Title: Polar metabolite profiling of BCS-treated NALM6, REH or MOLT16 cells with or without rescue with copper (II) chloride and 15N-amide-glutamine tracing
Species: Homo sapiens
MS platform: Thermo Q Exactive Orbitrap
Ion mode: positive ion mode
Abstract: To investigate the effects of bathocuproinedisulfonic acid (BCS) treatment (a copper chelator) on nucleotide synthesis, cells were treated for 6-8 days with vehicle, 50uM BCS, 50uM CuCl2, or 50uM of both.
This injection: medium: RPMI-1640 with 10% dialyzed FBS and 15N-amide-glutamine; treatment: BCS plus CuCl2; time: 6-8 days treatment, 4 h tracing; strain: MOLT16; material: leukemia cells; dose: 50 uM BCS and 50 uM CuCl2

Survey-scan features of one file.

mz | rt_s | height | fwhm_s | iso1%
73.076 | 259 | 5.2e5 | 9 | -
217.082 | 259 | 4.9e5 | 23 | -
101.071 | 259 | 4.2e5 | 6 | -
140.082 | 259 | 4.0e5 | 4 | -
398.975 | 259 | 3.3e5 | 6 | -
445.935 | 259 | 3.2e5 | 9 | -
199.072 | 259 | 2.9e5 | 19 | -
97.076 | 259 | 2.4e5 | 9 | -
199.984 | 259 | 2.1e5 | 32 | -
151.097 | 259 | 1.9e5 | 10 | -
191.067 | 259 | 1.8e5 | 49 | -
396.960 | 259 | 1.7e5 | 43 | -
338.033 | 259 | 1.6e5 | 14 | -
254.084 | 259 | 1.5e5 | 20 | -
164.082 | 259 | 1.5e5 | 14 | -
154.074 | 259 | 1.5e5 | 26 | -
208.170 | 259 | 1.4e5 | 12 | -
203.062 | 259 | 1.2e5 | 32 | -
243.049 | 259 | 9.6e4 | 7 | -
326.104 | 259 | 8.8e4 | 16 | -
354.128 | 259 | 8.7e4 | 32 | -
112.076 | 259 | 7.8e4 | 13 | -
90.659 | 259 | 7.3e4 | 32 | -
286.091 | 260 | 2.3e5 | 26 | -
170.118 | 260 | 1.1e5 | 22 | -
536.167 | 260 | 1.0e5 | 17 | -
218.139 | 262 | 5.9e5 | 25 | -
398.010 | 262 | 7.6e4 | 12 | -
129.105 | 263 | 5.9e5 | 6 | -
241.155 | 263 | 2.5e5 | 32 | -
242.066 | 263 | 1.1e5 | 19 | -
102.091 | 263 | 9.6e4 | 10 | -
335.005 | 263 | 8.0e4 | 12 | -
127.039 | 265 | 2.6e5 | 35 | -
281.098 | 265 | 1.4e5 | 23 | -
172.142 | 265 | 1.3e5 | 110 | -
362.155 | 265 | 1.1e5 | 9 | -
722.507 | 265 | 9.7e4 | 19 | -
113.023 | 265 | 9.7e4 | 13 | -
772.613 | 265 | 9.4e4 | 10 | -
301.089 | 265 | 8.2e4 | 20 | -
130.086 | 265 | 7.5e4 | 9 | -
203.055 | 266 | 6.9e5 | 32 | -
201.051 | 266 | 2.2e5 | 17 | -
317.096 | 266 | 9.0e4 | 14 | -
120.081 | 268 | 9.3e5 | 7 | -
355.004 | 268 | 2.2e5 | 13 | -
128.034 | 268 | 1.9e5 | 27 | -
258.060 | 268 | 1.6e5 | 61 | -
447.113 | 268 | 1.4e5 | 17 | -
184.097 | 268 | 1.1e5 | 39 | -
146.081 | 268 | 7.9e4 | 17 | -
444.125 | 269 | 1.1e5 | 17 | -
226.071 | 269 | 1.0e5 | 12 | -
304.112 | 269 | 8.9e4 | 13 | -
725.528 | 269 | 7.3e4 | 9 | -
446.003 | 271 | 3.9e5 | 12 | -
536.167 | 271 | 1.2e5 | 26 | -
175.090 | 271 | 1.2e5 | 97 | -
298.102 | 271 | 1.2e5 | 33 | -
870.940 | 271 | 1.2e5 | 30 | -
403.118 | 271 | 9.2e4 | 14 | -
136.039 | 271 | 8.9e4 | 35 | -
297.134 | 271 | 8.6e4 | 16 | -
204.059 | 271 | 8.2e4 | 10 | -
255.043 | 272 | 8.0e5 | 7 | -
278.086 | 272 | 4.0e5 | 26 | -
272.076 | 272 | 1.8e5 | 52 | -
227.085 | 272 | 1.5e5 | 49 | -
136.087 | 272 | 9.8e4 | 13 | -
362.973 | 272 | 9.0e4 | 13 | -
200.056 | 273 | 1.0e5 | 22 | -
163.076 | 273 | 9.7e4 | 12 | -
174.040 | 273 | 9.6e4 | 14 | -
89.995 | 275 | 4.7e5 | 40 | -
362.079 | 275 | 4.0e5 | 30 | -
259.091 | 275 | 3.8e5 | 29 | -
347.107 | 275 | 2.3e5 | 20 | -
245.113 | 275 | 2.1e5 | 53 | -
273.107 | 275 | 1.4e5 | 85 | -
271.044 | 275 | 1.3e5 | 19 | -
493.981 | 275 | 1.2e5 | 12 | -
245.095 | 276 | 4.9e5 | 58 | -
869.939 | 276 | 2.4e5 | 64 | -
294.115 | 276 | 1.2e5 | 62 | -
72.044 | 276 | 1.1e5 | 17 | -
154.098 | 276 | 9.5e4 | 9 | -
578.001 | 276 | 9.3e4 | 13 | -
180.066 | 278 | 1.6e5 | 10 | -
403.004 | 278 | 1.1e5 | 26 | -
763.590 | 278 | 9.6e4 | 17 | -
492.985 | 279 | 1.9e5 | 79 | -
577.006 | 279 | 1.6e5 | 29 | -
113.023 | 279 | 1.2e5 | 13 | -
199.145 | 279 | 1.1e5 | 33 | -
398.010 | 279 | 8.3e4 | 10 | -
365.089 | 279 | 7.1e4 | 20 | -
174.096 | 279 | 6.8e4 | 13 | -
158.045 | 281 | 2.5e5 | 14 | -
392.090 | 281 | 1.7e5 | 48 | -
